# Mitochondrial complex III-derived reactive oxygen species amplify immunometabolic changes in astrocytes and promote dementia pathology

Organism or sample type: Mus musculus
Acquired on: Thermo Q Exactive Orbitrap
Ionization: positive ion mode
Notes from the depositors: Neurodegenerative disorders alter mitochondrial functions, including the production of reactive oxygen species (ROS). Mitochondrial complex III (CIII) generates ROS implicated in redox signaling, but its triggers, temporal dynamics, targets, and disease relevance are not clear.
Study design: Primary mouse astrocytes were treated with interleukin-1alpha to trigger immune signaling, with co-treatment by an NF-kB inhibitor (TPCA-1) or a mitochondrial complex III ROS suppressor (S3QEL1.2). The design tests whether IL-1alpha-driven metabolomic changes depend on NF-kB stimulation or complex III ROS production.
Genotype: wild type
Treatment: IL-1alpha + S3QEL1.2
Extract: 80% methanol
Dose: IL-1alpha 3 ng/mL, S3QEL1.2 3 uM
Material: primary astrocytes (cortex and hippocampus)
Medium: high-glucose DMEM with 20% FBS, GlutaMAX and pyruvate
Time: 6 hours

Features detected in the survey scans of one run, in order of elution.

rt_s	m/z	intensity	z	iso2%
832	264.977	5.3e4	-	-
832	406.911	3.5e4	-	-
834	140.995	1.5e5	-	-
834	394.974	1.3e5	-	-
834	372.992	1.3e5	-	-
834	416.956	1.3e5	-	-
834	556.137	1.2e5	1	-
834	182.021	7.1e4	-	-
834	140.011	6.8e4	-	-
834	413.964	5.3e4	-	-
834	504.888	5.1e4	-	-
834	271.990	4.7e4	-	-
834	98.984	4.3e4	-	-
834	246.938	3.8e4	-	-
835	347.973	4.4e4	-	-
835	440.902	3.4e4	-	-
835	426.905	3.4e4	-	-
835	418.920	3.3e4	-	-
836	230.964	2.1e5	-	-
836	404.923	7.8e4	-	-
836	344.943	6.2e4	-	-
836	326.933	5.5e4	-	-
838	328.940	1.3e5	-	-
838	295.093	9.1e4	-	-
838	366.925	6.0e4	-	-
838	350.922	4.6e4	-	-
839	464.128	1.2e5	1	-
839	524.882	3.3e4	-	-
840	238.038	2.3e5	1	-
840	526.871	3.9e4	-	-
841	305.097	1.7e5	1	-
841	327.079	9.1e4	-	-
844	218.150	8.4e4	-	-
844	458.847	4.1e4	-	-
845	330.072	8.6e4	-	-
845	590.089	7.5e4	-	-
845	438.854	5.2e4	-	-
845	438.841	3.2e4	-	-
847	142.948	4.4e5	-	-
847	240.925	1.4e5	-	-
848	416.872	1.1e5	-	-
848	358.875	7.7e4	-	-
848	436.866	7.3e4	-	-
848	158.922	6.1e4	-	-
848	460.836	5.4e4	-	-
848	360.883	4.5e4	-	-
848	496.959	4.4e4	-	-
848	338.901	3.1e4	-	-
849	380.857	1.3e5	-	-
849	379.915	7.3e4	-	-
849	478.835	4.0e4	-	-
849	322.965	3.2e4	-	-
851	377.000	2.8e5	1	-
851	372.045	1.8e5	1	-
851	262.906	1.5e5	-	-
851	191.139	1.4e5	-	-
851	183.974	1.4e5	-	-
852	263.087	1.2e5	-	-
852	300.891	5.6e4	-	-
852	164.930	5.5e4	-	-
852	336.893	5.1e4	-	-
852	221.149	3.5e4	-	-
852	245.076	3.3e4	-	-
853	291.082	1.0e5	-	-
853	313.064	6.5e4	-	-
853	412.894	3.9e4	-	-
855	118.082	3.5e4	-	-
857	271.053	5.1e4	-	-
857	310.930	4.0e4	-	-
859	212.953	1.5e5	-	-
859	386.912	4.1e4	-	-
859	486.878	4.1e4	-	-
859	438.977	3.7e4	-	-
859	253.980	3.3e4	-	-
859	262.897	3.3e4	-	-
860	249.071	2.8e5	1	-
860	702.897	8.9e4	-	-
860	348.915	5.4e4	-	-
860	380.935	3.6e4	-	-
860	332.902	3.2e4	-	-
861	772.902	4.4e4	-	-
862	310.920	8.3e4	-	-
862	724.877	5.5e4	-	-
864	190.971	3.8e5	-	-
864	231.998	8.1e4	-	-
864	246.967	6.4e4	-	-
864	775.211	6.1e4	1	-
864	674.937	4.8e4	-	-
864	599.978	3.1e4	-	-
865	210.016	3.7e5	-	-
865	186.016	2.6e5	-	-
865	444.031	2.2e5	1	-
865	192.005	1.8e5	-	-
865	564.998	9.2e4	1	-
865	990.915	5.5e4	-	-
865	669.983	4.8e4	-	-
865	674.928	4.5e4	-	-
865	541.982	4.3e4	-	-
866	523.971	2.8e5	1	12
866	506.944	1.6e5	1	25
866	528.940	1.2e5	-	-
866	150.979	8.1e4	-	-
866	277.032	4.6e4	-	-
867	604.920	1.5e5	1	16
867	621.938	1.2e5	1	17
867	524.955	1.2e5	-	-
867	719.915	7.8e4	-	-
867	522.931	4.9e4	-	-
867	292.042	3.6e4	-	-
867	265.982	3.3e4	-	-
867	561.969	3.3e4	-	-
869	133.028	2.5e5	-	-
869	617.064	8.7e4	-	-
869	626.903	7.3e4	-	-
869	259.021	5.0e4	-	-
869	243.026	3.9e4	-	-
869	70.065	3.2e4	-	-
869	746.852	3.2e4	-	-
870	137.983	2.0e5	-	-
870	248.021	1.1e5	-	-
870	252.977	1.1e5	-	-
870	244.023	8.6e4	-	-
870	176.961	4.7e4	-	-
870	158.912	4.5e4	-	-
870	363.015	3.5e4	-	-
871	142.938	3.1e5	-	-
871	262.887	1.2e5	-	-
871	179.009	6.5e4	-	-
871	367.971	3.9e4	-	-
871	224.991	3.2e4	-	-
871	240.906	3.2e4	-	-
872	257.932	7.4e4	-	-
872	256.927	6.7e4	-	-
872	374.941	5.6e4	-	-
874	155.079	1.3e5	-	-
874	253.046	1.2e5	-	-
874	278.909	6.6e4	-	-
874	372.995	4.1e4	-	-
874	431.890	3.7e4	-	-
875	183.965	2.0e5	-	-
878	115.086	4.5e5	-	-
878	701.913	8.0e4	-	-
878	357.924	5.3e4	-	-
878	300.974	4.8e4	-	-
878	118.082	4.7e4	-	-
878	414.873	3.3e4	-	-
879	522.987	1.1e5	1	-
879	507.961	6.8e4	-	-
879	625.920	6.0e4	-	-
879	616.081	5.0e4	-	-
879	501.018	3.3e4	-	-
880	505.960	2.8e5	-	-
880	546.987	1.7e5	1	-
880	262.897	4.5e4	-	-
880	527.941	3.8e4	-	-
880	164.920	3.5e4	-	-
881	505.973	2.7e5	1	-
881	603.937	1.6e5	1	14
881	723.894	4.5e4	-	-
883	117.074	9.4e4	-	-
883	365.049	4.9e4	-	-
884	527.956	3.9e4	-	-
885	251.160	1.2e5	-	-
885	310.008	9.9e4	-	-
885	189.134	7.2e4	-	-
885	292.982	3.5e4	-	-
885	314.963	3.3e4	-	-
887	247.093	7.3e4	-	-
887	264.053	6.8e4	-	-
887	256.042	3.3e4	-	-
887	116.107	3.2e4	-	-
888	210.061	4.1e4	-	-
889	316.051	3.6e5	1	13
889	236.998	3.1e5	-	-
889	297.056	2.2e5	1	14
889	256.030	5.4e4	-	-
889	297.006	5.3e4	-	-
889	230.990	4.2e4	-	-
890	354.006	1.6e5	1	12
890	275.024	1.2e5	-	-
890	410.957	9.9e4	1	-
890	432.939	7.3e4	-	-
890	118.082	4.6e4	-	-
890	356.956	3.4e4	-	-
892	438.855	5.5e4	-	-
892	120.102	4.4e4	-	-
892	375.988	3.6e4	-	-
893	163.108	8.8e4	-	-
893	857.370	3.9e4	-	-
893	857.469	3.6e4	-	-
894	181.028	7.6e4	-	-
896	414.884	9.9e4	-	-
896	161.121	4.7e4	-	-
897	779.518	4.8e4	-	-
897	714.475	3.8e4	-	-
898	161.134	4.4e4	-	-
901	379.915	7.3e4	-	-
901	162.125	5.7e4	-	-
901	714.558	5.4e4	3	-
901	779.790	4.1e4	-	-
